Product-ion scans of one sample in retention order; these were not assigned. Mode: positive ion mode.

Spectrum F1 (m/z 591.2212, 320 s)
97.0270;20
137.0580;40
159.1205;19
201.0879;25
205.0460;38
227.1240;38
247.0580;100
347.1276;19
386.2318;19
573.2156;19

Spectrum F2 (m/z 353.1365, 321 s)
125.0878;12
177.0823;16
183.1663;14
223.0894;12
241.2086;14
265.1393;18
295.1762;22
331.3043;12
351.2254;13
353.1407;100

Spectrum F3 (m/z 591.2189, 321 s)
105.0718;16
137.0609;44
160.0605;20
168.1069;16
189.0892;22
205.0499;20
247.0614;100
261.1499;16
279.1641;17
591.2139;27

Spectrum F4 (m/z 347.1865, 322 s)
178.9981;12
185.1384;16
211.2030;10
214.9079;8
246.0876;11
249.2195;12
265.2166;13
268.0557;9
311.1825;17
347.1841;100

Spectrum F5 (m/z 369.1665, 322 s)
85.0632;12
175.1465;6
183.1403;11
268.2644;48
307.1407;7
309.2154;9
323.1404;13
350.2607;8
365.7622;4
369.1687;100

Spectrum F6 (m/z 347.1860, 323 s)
211.2022;11
223.1340;11
244.0962;8
279.2927;9
328.1883;13
328.3120;19
329.0841;8
341.1331;33
345.3413;11
347.1871;100

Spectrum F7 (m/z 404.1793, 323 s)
182.9593;14
201.1453;18
237.0952;11
257.1153;18
267.1713;15
303.1974;16
363.1454;14
381.1612;100
399.1677;27
400.1544;14

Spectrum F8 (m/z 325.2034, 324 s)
139.0059;22
157.0130;100
172.9468;26
187.1721;20
251.1259;23
308.2910;16
309.3108;27

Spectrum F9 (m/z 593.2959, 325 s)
91.0567;15
125.0911;16
163.1065;16
217.1032;16
221.1353;16
311.1257;100
313.1292;27
330.1381;15
582.3004;17
591.3419;21

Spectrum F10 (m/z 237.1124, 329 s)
119.0515;100
121.0656;27
197.9938;15
237.1147;56

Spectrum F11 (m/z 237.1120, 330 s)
119.0499;100
212.9941;16

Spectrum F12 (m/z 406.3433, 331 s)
150.1357;7
168.0907;5
278.1743;6
307.1531;8
333.3347;11
334.3268;9
360.3389;11
361.3349;12
362.3607;10
406.3413;100

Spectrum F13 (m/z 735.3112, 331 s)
149.0591;12
171.0785;11
175.0930;9
177.1053;11
189.1245;11
251.1495;11
379.1535;100
380.1568;25
395.1372;11
601.1597;9

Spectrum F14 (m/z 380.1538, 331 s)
209.1214;100
221.0685;100
293.1929;88
329.2412;31
344.2471;22
358.1013;66
378.2968;88

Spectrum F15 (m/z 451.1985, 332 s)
125.1302;16
133.0823;14
223.1416;15
245.1575;14
275.2036;15
277.1923;20
316.1166;17
342.2273;16
388.9938;18
451.1920;100

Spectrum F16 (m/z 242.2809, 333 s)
104.8119;3
135.0857;6
172.0832;4
242.2846;100

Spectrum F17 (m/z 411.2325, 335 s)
192.1496;8
260.0092;12
293.1077;10
334.3314;10
353.2152;10
359.7948;12
360.6814;9
389.2115;11
409.2556;13
411.2360;100

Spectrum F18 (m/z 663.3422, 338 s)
131.0879;11
227.1263;11
228.1390;11
249.1093;25
287.9592;11
369.2505;9
521.3519;12
625.2940;9
660.4105;11
663.3333;100

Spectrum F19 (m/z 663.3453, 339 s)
97.0985;15
232.1104;21
249.1074;26
343.2198;16
380.1561;15
437.2245;21
475.2260;18
559.0123;15
575.3470;27
663.3365;100

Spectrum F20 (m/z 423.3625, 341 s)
123.0408;7
123.0809;6
202.1351;7
205.0860;6
235.1155;6
320.2976;100
321.2978;17
353.2465;6
421.6792;6
423.3562;18

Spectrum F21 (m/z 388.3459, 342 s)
170.9150;7
187.1507;8
199.1511;9
216.1509;11
259.0092;14
269.2486;100
270.2536;4
281.2526;6
323.1991;5
339.8997;13

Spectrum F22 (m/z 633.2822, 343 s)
155.0576;20
175.1308;16
177.1091;26
275.1025;15
321.1329;15
347.2589;20
357.1420;20
456.2963;25
631.3989;16
633.2827;100

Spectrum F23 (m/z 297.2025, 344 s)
81.0710;16
153.1241;18
161.0923;13
177.0177;18
196.1442;15
251.2345;13
279.1801;10
283.0321;13
295.1393;9
297.2061;100

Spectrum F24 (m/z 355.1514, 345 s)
183.0406;24
193.0038;18
194.9930;19
255.0829;23
265.2302;23
313.1761;42
331.1944;80
331.2943;20
332.1952;18
355.1522;100

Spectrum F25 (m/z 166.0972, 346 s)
84.9596;13
102.9687;10
124.0837;26
143.9965;13
149.0811;12
166.0989;100

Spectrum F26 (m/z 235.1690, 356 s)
176.1203;20
181.0866;6
194.9438;5
195.1285;13
235.1721;100

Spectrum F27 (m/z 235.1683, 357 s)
86.0949;10
175.1310;15
210.9520;13
211.9454;9
235.1720;100

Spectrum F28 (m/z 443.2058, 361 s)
189.0927;8
206.0808;7
209.1297;12
234.1656;6
282.1295;6
319.2297;10
331.2105;8
363.3140;9
441.3772;10
443.2046;100

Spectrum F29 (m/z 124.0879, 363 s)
123.0783;17
124.0357;24
124.0848;100
124.1366;4

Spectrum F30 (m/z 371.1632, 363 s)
97.0601;11
141.1289;14
157.0101;19
192.1835;13
197.2280;9
209.1149;13
250.9672;11
311.1532;11
353.2509;21
371.1654;100

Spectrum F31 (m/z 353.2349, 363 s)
103.0553;42
107.0720;55
109.0615;51
139.0054;50
157.0131;100
185.1307;54
279.2372;47
329.1769;48
331.2996;86
332.3059;52

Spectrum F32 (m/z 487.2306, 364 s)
137.0637;12
261.1888;8
269.1050;8
277.2187;11
359.2132;10
365.1515;12
409.1851;8
442.1945;9
471.3293;22
487.2304;100

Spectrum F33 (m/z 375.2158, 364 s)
101.0560;14
171.1415;21
208.9544;16
235.1362;14
247.2490;15
339.2848;20
351.1496;16
373.1967;15
373.2256;24
375.2134;100

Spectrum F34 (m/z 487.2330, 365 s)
121.0980;10
177.1095;10
233.1808;10
360.2049;16
392.0822;11
409.3436;11
458.1270;9
460.1985;11
471.3304;10
487.2280;100

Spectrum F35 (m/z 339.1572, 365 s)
151.1447;18
173.7874;29
227.1061;4
237.1248;25
296.1583;19
305.1988;13
305.2260;25
337.3209;14
339.1600;100

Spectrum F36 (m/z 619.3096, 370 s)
227.9232;6
287.9516;6
331.9548;7
413.9720;7
477.9865;5
499.3624;15
500.3676;5
540.0066;13
558.0141;6
619.3064;100

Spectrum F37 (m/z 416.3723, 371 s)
132.0997;13
159.0774;9
203.1212;8
215.0292;8
297.2759;100
298.2824;21
309.2833;9
315.2794;8
373.2280;8
416.3773;99

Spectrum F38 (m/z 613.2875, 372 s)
185.0530;45
204.8877;51
251.0840;52
251.1291;52
325.2839;52
357.2289;50
515.4064;52
517.3671;55
533.3336;100
611.3438;66

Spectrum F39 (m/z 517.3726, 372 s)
149.0983;15
163.1159;17
203.1261;15
228.1287;17
245.1390;15
265.1436;15
311.2550;13
371.1632;16
477.9986;16
517.3658;100

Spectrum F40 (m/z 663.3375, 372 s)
99.0435;2
104.1066;2
213.1059;2
245.1405;2
455.3361;2
543.3885;7
544.3857;4
563.3936;3
661.4322;4
663.3303;100

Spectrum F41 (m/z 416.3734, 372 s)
135.0741;14
205.0655;11
273.1852;10
283.2681;14
291.0339;10
297.2832;100
298.2841;48
347.8868;9
414.3648;12
416.3690;76

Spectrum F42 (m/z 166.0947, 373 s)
84.9586;10
124.0674;13
124.0836;9
125.9914;6
166.0965;100

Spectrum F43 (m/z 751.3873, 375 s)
161.1120;5
219.0996;5
481.3078;6
631.4307;13
649.4405;9
650.4705;7
651.4678;9
747.4407;5
749.4315;7
751.3882;100

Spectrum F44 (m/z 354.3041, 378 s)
95.0173;26
118.0721;23
167.1818;18
230.1357;20
264.2756;15
277.2078;17
324.3231;19
331.3016;100
332.3126;17
343.0887;15

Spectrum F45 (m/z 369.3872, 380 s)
168.9915;9
170.9824;8
257.1382;7
263.0817;10
275.2076;14
287.0741;12
324.3251;100
325.3249;44
333.2694;9
367.2104;9

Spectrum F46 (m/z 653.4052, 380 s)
184.0732;100
259.0714;20
283.1512;15
283.2523;13
354.2387;14
443.2667;15
609.3393;17
637.3971;20
650.4075;16
651.3823;16

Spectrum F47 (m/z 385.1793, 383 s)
92.0631;16
146.1024;12
297.2822;17
324.3312;29
325.3299;12
342.2232;24
343.2139;12
365.2574;11
367.2726;23
385.1819;100

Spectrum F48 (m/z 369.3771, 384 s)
107.0881;33
124.0314;28
175.1059;27
208.8741;29
214.2157;26
228.1326;27
267.0871;19
324.3280;100
325.3346;78
367.2692;39

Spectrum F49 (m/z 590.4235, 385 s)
217.1578;24
247.2046;25
261.1023;23
302.1507;34
343.1459;24
408.2764;32
461.3089;27
468.2646;25
573.4104;31
590.4176;100

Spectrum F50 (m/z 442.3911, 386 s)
95.0543;31
103.0478;100
179.1214;37
203.1742;35
215.1669;33
309.2791;81
309.3032;37
310.2798;62
315.1835;38
365.1932;29

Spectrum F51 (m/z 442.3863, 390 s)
127.1466;13
139.0825;15
157.1220;15
192.1452;14
213.2211;16
249.1643;19
254.1421;18
309.2764;48
403.1827;19
442.3929;100

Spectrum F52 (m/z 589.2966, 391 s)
141.1235;7
165.0915;8
171.0815;6
177.1078;6
207.1173;6
208.1811;6
239.1520;6
247.2058;11
469.3525;17
589.3011;100

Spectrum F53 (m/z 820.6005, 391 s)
133.0877;52
153.1285;25
177.1135;33
184.0746;22
309.1790;21
427.3163;27
430.4128;24
521.3356;22
607.6488;22
820.6064;100

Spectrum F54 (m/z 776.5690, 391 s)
89.0636;17
177.1112;10
203.1823;8
215.1370;9
249.1077;13
427.2525;8
475.2476;14
738.4957;9
761.6033;10
776.5767;100

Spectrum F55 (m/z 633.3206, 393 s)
133.0894;7
171.1377;6
189.1139;7
190.1131;6
235.1382;6
259.1724;7
341.2189;6
553.4383;6
631.3794;9
633.3257;100

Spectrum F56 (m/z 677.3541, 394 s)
95.0891;7
117.0891;4
215.1477;5
239.0882;9
241.1524;6
313.2173;5
469.3373;6
557.3945;24
558.4034;13
677.3521;100

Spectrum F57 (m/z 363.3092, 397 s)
89.0588;36
92.0606;14
133.0869;45
177.1165;38
195.1224;100
196.1261;18
227.0133;15
257.2454;14
347.2113;15
361.3687;41

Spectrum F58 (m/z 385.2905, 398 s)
102.0934;1
107.0706;10
108.0728;1
111.1143;1
187.0361;2
188.0310;1
303.2861;1
304.2771;1
325.2880;1
385.2957;100

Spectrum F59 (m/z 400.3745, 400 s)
253.1970;8
257.2007;7
296.2955;8
299.2492;8
303.2846;7
311.2905;100
312.1238;8
312.2976;46
324.1101;7
334.2781;11

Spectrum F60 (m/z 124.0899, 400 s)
97.0498;9
124.0869;100

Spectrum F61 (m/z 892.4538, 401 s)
223.0754;60
411.1917;68
529.2321;43
837.4131;85
855.4208;80
856.4051;63
857.4093;63
873.4139;100
874.4231;91
875.4329;41

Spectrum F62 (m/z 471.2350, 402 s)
131.0723;7
165.0895;10
165.1279;8
195.1210;13
233.0742;6
287.2023;7
307.2926;7
329.1497;7
370.3040;7
471.2344;100

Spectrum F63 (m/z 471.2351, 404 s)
124.1240;9
133.0878;12
170.0927;10
195.1185;22
197.1268;21
239.1662;10
333.1216;12
349.2026;11
391.3454;10
471.2357;100

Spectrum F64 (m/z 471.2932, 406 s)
83.0869;16
89.0593;11
177.1148;18
195.1214;17
211.2043;12
235.9695;10
333.1847;10
373.3391;10
391.3419;100
392.3445;19

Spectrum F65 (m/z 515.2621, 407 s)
173.1286;4
177.1174;4
240.1579;6
249.1562;7
303.2278;6
347.2520;5
411.3107;5
435.3010;7
453.3445;4
515.2634;100

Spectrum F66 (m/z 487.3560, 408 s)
89.0620;7
177.1046;8
257.1605;8
261.1237;7
308.2736;7
345.1955;8
391.3420;26
408.3681;19
455.3058;8
487.3556;100

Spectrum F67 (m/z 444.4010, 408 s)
147.1157;15
169.0785;14
173.1319;16
175.1135;12
195.9656;14
225.1668;16
280.0969;14
311.2978;68
442.3346;13
444.3982;100

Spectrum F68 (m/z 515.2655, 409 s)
133.0820;63
137.0909;20
145.0501;20
214.1159;18
239.1624;34
312.3027;21
435.3734;90
436.1890;20
513.3519;24
515.2676;100

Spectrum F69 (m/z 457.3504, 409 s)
85.1037;9
98.0992;7
168.0403;14
207.1720;9
263.2448;10
297.2326;11
325.2522;9
403.3172;10
412.2365;9
457.3532;100

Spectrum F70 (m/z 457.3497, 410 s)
103.0479;10
105.0700;11
124.0837;9
171.1474;10
270.2494;14
271.2510;10
375.0654;9
455.2872;15
455.3718;12
457.3516;100

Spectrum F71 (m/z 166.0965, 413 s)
124.0857;58
125.0838;12
166.0953;100

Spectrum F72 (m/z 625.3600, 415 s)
245.9411;4
435.3295;4
475.9955;4
477.9908;3
540.0081;5
540.9993;4
545.4014;100
546.4063;26
622.0273;49
623.0318;23

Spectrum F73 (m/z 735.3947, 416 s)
178.1143;1
243.1243;2
283.1176;2
615.4449;11
616.4315;3
634.4557;2
635.4567;4
655.5202;2
733.4624;2
735.3915;100

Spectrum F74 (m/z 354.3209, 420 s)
95.0179;23
129.0743;18
141.1600;11
159.1188;12
295.2795;17
313.2966;29
314.2925;17
331.3016;100
332.3065;30
335.2860;15

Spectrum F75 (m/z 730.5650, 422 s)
94.0612;18
157.1219;22
166.0823;19
173.1566;18
177.1147;19
241.1446;18
383.3217;17
397.2812;20
561.3341;18
730.5621;100

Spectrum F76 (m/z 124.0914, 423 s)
123.0492;10
123.0900;8
124.0382;22
124.0854;100

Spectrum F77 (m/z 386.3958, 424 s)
90.9780;12
127.1144;9
184.0751;10
189.1205;8
239.2504;9
350.3900;16
351.3887;15
368.3916;100
369.3993;14
384.3344;8

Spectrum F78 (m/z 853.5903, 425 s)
267.2738;7
272.2603;8
383.3189;8
407.3078;7
807.9964;22
808.9999;10
831.5042;9
849.6514;8
850.5246;8
853.5939;100

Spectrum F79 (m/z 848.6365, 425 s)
141.1647;20
177.1054;19
221.1393;19
258.0547;20
275.2121;20
369.9651;21
485.3285;19
807.9976;100
809.0003;24
848.6323;70

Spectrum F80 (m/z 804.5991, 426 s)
89.0581;10
97.1035;10
114.1370;11
133.0867;12
189.1144;11
221.1421;12
229.0715;9
353.2607;9
360.1519;10
804.6020;100

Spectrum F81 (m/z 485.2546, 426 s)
142.9380;8
195.0975;9
225.1250;10
245.1382;8
314.2787;7
353.2632;11
431.2343;6
468.3927;6
483.0509;6
485.2506;100

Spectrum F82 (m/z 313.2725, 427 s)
125.0947;8
161.0982;10
166.0603;7
177.1688;8
192.9851;6
283.0333;18
299.0630;40
300.0517;7
303.2804;8
313.2761;100

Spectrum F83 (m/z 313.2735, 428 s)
103.0741;9
111.1170;9
165.1623;11
267.9980;8
281.0473;9
283.0384;10
299.0644;29
300.0653;19
311.1534;15
313.2724;100

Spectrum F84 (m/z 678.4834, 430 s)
117.0926;5
227.1318;7
293.1905;6
311.2861;8
313.2599;5
453.3314;6
485.3167;5
530.2826;5
599.4969;6
678.4863;100

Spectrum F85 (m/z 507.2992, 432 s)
133.1009;5
177.1230;5
184.1434;5
187.1374;5
269.2452;6
427.3396;100
428.3388;26
429.3495;10
505.3811;5
507.2961;8

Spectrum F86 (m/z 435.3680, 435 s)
127.0792;7
131.0688;12
133.0842;29
177.1072;9
195.1188;9
239.1476;67
285.2828;12
348.3225;8
374.2807;7
435.3719;100

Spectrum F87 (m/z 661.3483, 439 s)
133.0863;5
177.1134;3
352.2736;4
355.2241;4
541.3970;4
542.4160;4
581.4644;7
582.4557;4
659.4193;4
661.3555;100

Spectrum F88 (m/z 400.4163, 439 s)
101.0592;21
171.1370;100
177.0535;24
225.1875;22
235.1360;30
339.3647;34
380.3461;34
382.4006;78
383.4029;21
398.3156;29

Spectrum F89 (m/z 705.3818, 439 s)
133.0810;2
239.0881;2
585.4312;3
586.4387;4
625.4774;2
625.5189;2
626.4807;2
627.4802;2
702.4629;1
705.3776;100

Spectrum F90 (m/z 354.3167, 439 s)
117.0725;10
118.0817;8
131.0838;17
313.2925;18
314.3071;12
331.3013;100
332.3073;11
333.2904;9
349.2881;8
354.3204;93

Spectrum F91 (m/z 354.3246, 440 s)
99.0622;13
117.0777;6
127.0972;6
147.0889;6
161.1021;6
313.2912;23
314.3006;6
331.3031;100
332.3022;25
349.3103;11

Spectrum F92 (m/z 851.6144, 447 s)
196.1489;2
351.2873;3
363.2387;3
397.3394;2
807.9886;3
847.6749;4
848.6575;4
849.5583;2
850.0574;6
851.6068;100

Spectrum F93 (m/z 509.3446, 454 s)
133.0846;8
177.1127;10
213.1539;4
283.1781;9
333.1956;4
493.4144;28
494.4140;10
507.3312;4
507.3541;5
509.3469;100

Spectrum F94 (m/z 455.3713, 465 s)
81.0684;9
83.0879;12
215.1782;9
235.1412;10
239.0404;11
239.2341;19
413.3804;12
438.3703;10
453.3806;11
455.3690;100

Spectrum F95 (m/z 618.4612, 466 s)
147.0500;3
229.9216;4
290.9235;4
329.9539;3
373.9627;6
393.9736;4
413.9681;3
427.3465;3
540.0081;8
618.4620;100

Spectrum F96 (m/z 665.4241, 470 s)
179.1154;4
237.1094;3
391.3224;4
405.2532;3
478.3240;4
483.3876;3
506.3495;4
663.4038;12
663.4481;14
665.4218;100

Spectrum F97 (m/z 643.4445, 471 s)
213.1139;42
227.1266;77
369.1886;100
370.1934;24
387.2045;82
388.1995;34
455.3401;24
470.3537;25
483.3647;19
625.4219;52

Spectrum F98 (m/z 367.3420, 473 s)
133.1062;45
161.1476;42
176.1058;38
191.0698;37
193.1292;26
212.0191;31
247.2474;43
253.1332;38
313.2949;43
367.3421;100

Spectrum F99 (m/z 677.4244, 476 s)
115.0767;5
175.1384;9
209.0814;14
213.1113;7
241.1393;5
402.2165;5
469.3508;10
491.3509;8
675.4330;5
677.4288;100

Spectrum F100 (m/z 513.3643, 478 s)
81.0316;21
115.1114;72
117.0915;64
173.1510;100
174.1529;21
175.1333;29
191.1632;18
231.1990;45
233.1712;45
347.2745;18

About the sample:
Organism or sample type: Homo sapiens
Acquired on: maXis
Preparation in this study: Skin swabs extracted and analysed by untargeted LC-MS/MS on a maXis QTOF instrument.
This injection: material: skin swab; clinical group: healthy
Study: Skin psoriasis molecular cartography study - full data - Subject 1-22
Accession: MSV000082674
